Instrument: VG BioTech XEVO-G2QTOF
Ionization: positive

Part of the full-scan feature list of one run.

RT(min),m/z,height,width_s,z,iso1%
12.79,392.037,2.9e2,1,-,-
12.79,447.042,6.6e2,1,-,-
12.79,218.978,4.8e2,1,-,-
12.79,345.920,4.4e2,1,-,-
12.79,211.532,4.3e2,0,-,-
12.79,160.026,4.1e2,1,-,-
12.79,183.959,4.1e2,1,-,-
12.79,241.054,3.8e2,1,-,-
12.79,176.969,3.7e2,1,-,-
12.79,200.025,7.3e2,1,-,-
12.79,113.101,6.1e2,2,-,-
12.79,236.989,5.1e2,1,-,-
12.79,221.535,5.0e2,1,-,-
12.79,278.019,5.0e2,1,-,-
12.79,304.895,4.9e2,1,-,-
12.79,95.043,4.3e2,0,-,-
12.79,94.546,4.5e2,2,-,-
12.79,85.029,3.6e2,1,-,-
12.79,97.029,3.6e2,1,-,-
12.79,304.919,3.7e2,1,-,-
12.79,218.983,3.6e2,1,-,-
12.79,246.958,2.9e2,1,-,-
12.80,99.968,6.6e2,1,-,-
12.80,144.988,6.1e2,1,-,-
12.80,257.938,5.2e2,1,-,-
12.80,231.976,5.1e2,1,-,-
12.80,332.917,4.8e2,1,-,-
12.80,98.961,3.8e2,3,-,-
12.80,154.989,3.5e2,1,-,-
12.80,221.538,3.2e2,1,-,-
12.80,136.063,3.1e2,1,-,-
12.80,274.901,3.0e2,2,-,-
12.80,132.531,7.8e2,2,-,-
12.80,190.980,5.1e2,1,-,-
12.80,92.005,4.8e2,1,-,-
12.80,165.988,4.0e2,2,-,-
12.80,182.022,3.3e2,1,-,-
12.80,153.959,5.5e2,1,-,-
12.80,92.502,4.7e2,1,-,-
12.80,289.983,4.4e2,2,-,-
12.80,89.007,3.5e2,2,-,-
12.80,295.888,3.4e2,1,-,-
12.80,149.990,3.1e2,1,-,-
12.80,99.512,6.8e2,2,-,-
12.80,226.014,4.5e2,1,-,-
12.80,113.517,3.8e2,1,-,-
12.80,100.510,3.3e2,3,-,-
12.80,132.035,3.2e2,2,-,-
12.80,125.973,5.3e2,3,-,-
12.80,81.521,3.5e2,1,-,-
12.80,138.981,3.4e2,1,-,-
12.80,196.993,3.2e2,4,-,-
12.80,157.973,3.1e2,2,-,-
12.80,147.952,3.0e2,1,-,-
12.80,108.024,2.9e2,1,-,-
12.81,154.966,7.4e2,3,-,-
12.81,125.986,7.3e2,2,-,-
12.81,143.985,6.0e2,1,-,-
12.81,102.034,6.6e2,2,-,-
12.81,125.967,5.8e2,1,-,-
12.81,203.972,5.5e2,1,-,-
12.81,180.005,6.1e2,1,-,-
12.81,291.887,5.3e2,1,-,-
12.81,117.959,4.6e2,3,-,-
12.81,258.911,3.7e2,2,-,-
12.82,284.908,5.4e2,1,-,-
12.82,158.005,3.2e2,1,-,-
12.83,165.980,4.1e2,1,-,-
12.83,186.955,2.9e2,1,-,-
12.83,128.950,3.9e2,2,-,-
12.83,163.036,2.9e2,0,-,-
12.83,158.985,5.2e2,3,-,-
12.84,149.991,4.3e2,1,-,-
12.84,158.988,4.6e2,2,-,-
12.84,187.985,3.0e2,1,-,-
12.85,183.961,3.2e2,1,-,-
12.85,169.978,7.0e2,4,-,-
12.85,284.907,3.5e2,1,-,-
12.85,188.977,3.8e2,2,-,-
12.85,153.959,3.7e2,3,-,-
12.86,108.962,3.8e2,2,-,-
12.86,125.964,4.4e2,3,-,-
12.86,185.991,3.0e2,1,-,-
12.86,140.951,4.6e2,3,-,-
12.86,141.960,3.7e2,1,-,-
12.87,151.979,3.2e2,1,-,-
12.87,144.983,2.9e2,1,-,-
12.87,158.006,4.3e2,1,-,-
12.88,149.988,7.6e2,3,-,-
12.88,112.520,4.6e2,1,-,-
12.88,158.002,4.2e2,3,-,-
12.88,171.993,3.2e2,1,-,-
12.88,91.506,4.5e2,2,-,-
12.88,125.966,3.8e2,1,-,-
12.89,224.987,3.2e2,1,-,-
12.89,178.987,4.2e2,1,-,-
12.89,176.954,5.8e2,1,-,-
12.89,128.952,5.5e2,1,-,-
12.89,131.927,3.0e2,1,-,-
12.91,201.972,3.0e2,2,-,-
12.91,199.980,4.5e2,1,-,-
12.92,354.838,5.7e2,0,-,-
12.92,249.913,4.9e2,2,-,-
12.92,213.887,3.3e2,0,-,-
12.92,258.914,3.1e2,1,-,-
12.92,353.837,3.1e2,1,-,-
12.92,147.930,2.9e2,1,-,-
12.92,284.912,6.0e2,3,-,-
12.92,160.983,3.4e2,2,2,23
12.92,137.964,3.0e2,1,-,-
12.92,139.991,2.9e2,1,-,-
12.93,258.887,4.9e2,2,-,-
12.93,243.885,3.0e2,1,-,-
12.93,154.962,2.9e2,1,-,-
12.93,253.908,4.8e2,2,-,-
12.93,341.811,4.2e2,2,-,-
12.93,186.955,3.9e2,1,-,-
12.93,255.921,3.7e2,1,-,-
12.94,158.003,4.8e2,1,-,-
12.94,144.982,4.3e2,6,1,11
12.94,256.918,3.8e2,1,-,-
12.94,181.977,2.9e2,1,-,-
12.94,242.885,5.5e2,2,-,-
12.94,140.954,3.0e2,1,-,-
12.94,111.521,5.1e2,4,-,-
12.94,239.889,2.9e2,1,-,-
12.95,140.950,3.8e2,2,-,-
12.95,213.890,3.1e2,1,-,-
12.95,90.505,5.9e2,2,-,-
12.95,242.888,4.7e2,4,-,-
12.95,91.502,2.9e2,1,-,-
12.95,274.860,3.3e2,2,-,-
12.95,169.961,3.2e2,1,-,-
12.96,213.886,3.4e2,1,-,-
12.96,202.951,3.2e2,1,-,-
12.96,283.912,4.1e2,4,-,-
12.96,159.965,3.1e2,2,-,-
12.96,180.993,3.2e2,3,-,-
12.96,110.521,7.7e2,7,-,-
12.96,168.000,5.0e2,1,-,-
12.96,186.981,4.8e2,7,-,-
12.97,158.003,4.4e2,3,-,-
12.97,141.987,3.4e2,1,-,-
12.97,181.981,3.2e2,1,-,-
12.97,125.965,3.0e2,1,-,-
12.97,140.997,4.0e2,3,-,-
12.98,172.955,3.4e2,3,-,-
12.98,91.505,3.0e2,2,-,-
13.00,154.966,4.3e2,3,-,-
13.01,144.983,3.3e2,3,-,-
13.01,109.022,4.7e2,3,-,-
13.01,149.988,4.5e2,1,1,19
13.01,141.982,3.4e2,4,-,-
13.01,90.007,3.1e2,3,-,-
13.01,169.965,6.2e2,2,-,-
13.01,139.963,3.7e2,3,-,-
13.02,111.985,3.7e2,3,-,-
13.03,195.992,5.9e2,1,-,-
13.03,158.003,3.4e2,2,-,-
13.03,159.967,5.4e2,3,-,-
13.03,98.514,3.2e2,1,-,-
13.03,97.968,2.9e2,1,-,-
13.04,139.965,3.1e2,1,-,-
13.04,195.995,6.4e2,1,-,-
13.04,182.962,5.6e2,3,-,-
13.04,90.506,3.0e2,2,-,-
13.05,98.512,5.8e2,4,-,-
13.05,149.991,2.9e2,1,-,-
13.05,199.988,7.7e2,6,-,-
13.05,172.958,3.9e2,2,-,-
13.06,219.926,3.2e2,2,-,-
13.06,195.991,4.2e2,1,-,-
13.06,159.959,3.6e2,1,-,-
13.06,139.962,3.5e2,3,-,-
13.06,147.971,3.6e2,2,-,-
13.06,169.964,4.8e2,2,-,-
13.06,202.952,6.1e2,8,-,-
13.06,219.929,3.4e2,1,-,-
13.07,143.960,4.3e2,3,-,-
13.07,90.505,3.1e2,1,-,-
13.07,183.987,6.1e2,3,-,-
13.07,109.022,3.9e2,3,-,-
13.07,147.971,3.0e2,1,-,-
13.08,258.886,4.0e2,1,-,-
13.08,111.984,4.0e2,3,-,-
13.08,111.967,3.0e2,1,-,-
13.09,199.992,3.5e2,1,-,-
13.09,158.001,3.2e2,3,-,-
13.09,186.983,4.1e2,2,-,-
13.10,147.969,3.3e2,2,-,-
13.10,154.967,4.8e2,5,-,-
13.11,169.966,6.0e2,3,2,23
13.11,110.521,5.0e2,4,-,-
13.11,156.966,5.1e2,7,-,-
13.11,90.505,3.9e2,1,-,-
13.11,186.979,4.2e2,1,-,-
13.12,195.994,5.3e2,8,-,-
13.12,97.971,3.1e2,1,-,-
13.12,258.887,3.3e2,3,-,-
13.12,159.965,5.5e2,1,-,-
